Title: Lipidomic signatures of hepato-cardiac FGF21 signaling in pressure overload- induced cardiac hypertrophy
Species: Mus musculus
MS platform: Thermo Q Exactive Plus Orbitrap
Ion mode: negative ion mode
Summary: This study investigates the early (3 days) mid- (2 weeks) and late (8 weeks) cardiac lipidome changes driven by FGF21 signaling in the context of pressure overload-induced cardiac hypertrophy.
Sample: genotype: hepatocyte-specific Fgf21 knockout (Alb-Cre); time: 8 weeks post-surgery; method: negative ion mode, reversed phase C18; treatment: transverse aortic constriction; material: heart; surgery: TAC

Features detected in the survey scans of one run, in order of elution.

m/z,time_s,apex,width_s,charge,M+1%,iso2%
369.0363,171,5.7e4,16,-,-,-
178.8577,174,1.4e5,6,-,-,-
210.8478,175,6.8e4,4,-,-,-
176.8582,179,8.7e4,5,-,-,-
210.8479,179,8.2e4,12,-,-,-
492.3465,181,1.5e5,5,1,38,-
178.8577,182,1.6e5,7,-,-,-
339.7882,183,6.4e4,40,-,-,-
179.8591,184,1.0e5,182,-,-,-
176.8583,184,6.8e4,4,-,-,-
854.5201,184,6.3e4,11,1,40,-
366.8073,185,8.1e4,30,-,-,-
184.8887,186,3.6e5,8,-,-,-
839.4878,187,2.2e5,4,1,70,-
866.5563,188,7.1e4,4,-,-,-
192.8554,190,1.0e5,107,-,-,-
815.4879,191,2.1e5,3,1,38,-
161.8928,192,3.5e5,11,-,-,-
511.2770,192,1.3e5,4,-,-,-
210.8478,192,6.9e4,5,-,-,-
176.8581,192,6.1e4,9,-,-,-
247.8922,193,1.8e5,113,-,-,-
178.8577,193,1.4e5,7,-,-,-
184.8887,194,3.8e5,22,-,-,-
207.8777,194,1.9e5,123,-,-,-
190.8583,195,1.4e5,109,-,-,-
206.9719,195,1.5e5,44,-,-,-
246.8948,195,5.9e4,27,-,-,-
230.9881,196,5.7e4,7,-,-,-
178.8577,197,1.4e5,11,-,-,-
425.3068,197,9.2e4,3,-,-,-
178.9767,198,1.1e5,31,-,-,-
866.5560,198,1.0e5,8,1,47,-
882.5515,199,1.8e5,10,1,46,-
219.8322,199,6.2e4,53,-,-,-
218.8773,200,1.4e5,21,-,-,-
791.4880,201,1.7e5,3,1,62,-
243.8153,201,7.6e4,12,-,-,-
210.8478,201,7.6e4,7,-,-,-
624.4252,203,1.6e5,6,1,31,-
210.8478,205,7.9e4,6,-,-,-
176.8582,205,7.8e4,15,-,-,-
218.8773,206,1.4e5,26,-,-,-
767.4874,206,1.2e5,4,-,-,-
246.8948,206,6.3e4,17,-,-,-
794.4988,207,1.3e5,4,1,44,-
178.8577,208,1.4e5,6,-,-,-
210.8477,210,8.1e4,4,-,-,-
161.8928,211,3.5e5,18,-,-,-
337.8560,211,8.7e4,103,-,-,-
209.8798,211,7.9e4,121,-,-,-
178.8577,213,1.6e5,4,-,-,-
222.8737,213,7.4e4,47,-,-,-
224.8706,213,6.4e4,84,-,-,-
879.5050,213,6.0e4,4,-,-,-
212.9974,216,7.4e4,25,-,-,-
633.4382,217,6.4e4,5,-,-,-
249.8258,217,6.2e4,57,-,-,-
158.0811,217,3.8e5,144,-,-,-
330.8576,217,3.6e5,46,-,-,-
332.8560,217,2.6e5,123,-,-,-
461.1445,217,2.6e5,4,-,-,-
859.5885,217,2.2e5,10,1,66,27
341.8847,217,2.0e5,97,-,-,-
219.8748,217,1.9e5,88,-,-,-
459.1436,217,1.7e5,4,-,-,-
455.1461,217,1.6e5,4,-,-,-
458.1454,217,1.6e5,4,-,-,-
212.8487,217,1.4e5,180,-,-,-
304.8660,217,1.3e5,123,-,-,-
460.1460,217,1.2e5,3,-,-,-
241.8252,217,1.0e5,93,-,-,-
465.1757,217,9.8e4,3,-,-,-
210.8479,217,9.6e4,19,-,-,-
463.1469,217,9.4e4,3,-,-,-
615.1022,217,9.2e4,4,-,-,-
457.1443,217,8.1e4,4,-,-,-
419.0330,217,7.9e4,9,-,-,-
358.8484,217,6.5e4,10,-,-,-
214.8508,217,6.2e4,87,-,-,-
433.0117,217,6.1e4,32,-,-,-
605.0733,217,6.0e4,3,-,-,-
455.0144,217,5.8e4,20,-,-,-
172.0968,218,2.8e5,173,-,-,-
247.8237,218,1.4e5,123,-,-,-
236.8415,218,1.2e5,92,-,-,-
173.8813,218,1.1e5,85,-,-,-
511.2768,218,1.0e5,3,-,-,-
176.8583,218,8.9e4,5,-,-,-
473.2831,218,6.0e4,12,-,-,-
533.0427,218,5.8e4,9,-,-,-
604.4621,221,1.1e5,5,-,-,-
870.5303,221,9.4e4,6,1,59,-
300.8656,221,6.0e4,104,-,-,-
178.8577,221,1.6e5,10,-,-,-
159.8837,225,3.2e5,117,-,-,-
179.8560,225,6.2e4,189,-,-,-
778.5041,226,7.0e4,4,-,-,-
209.8491,226,9.8e4,152,-,-,-
161.8928,227,3.8e5,17,-,-,-
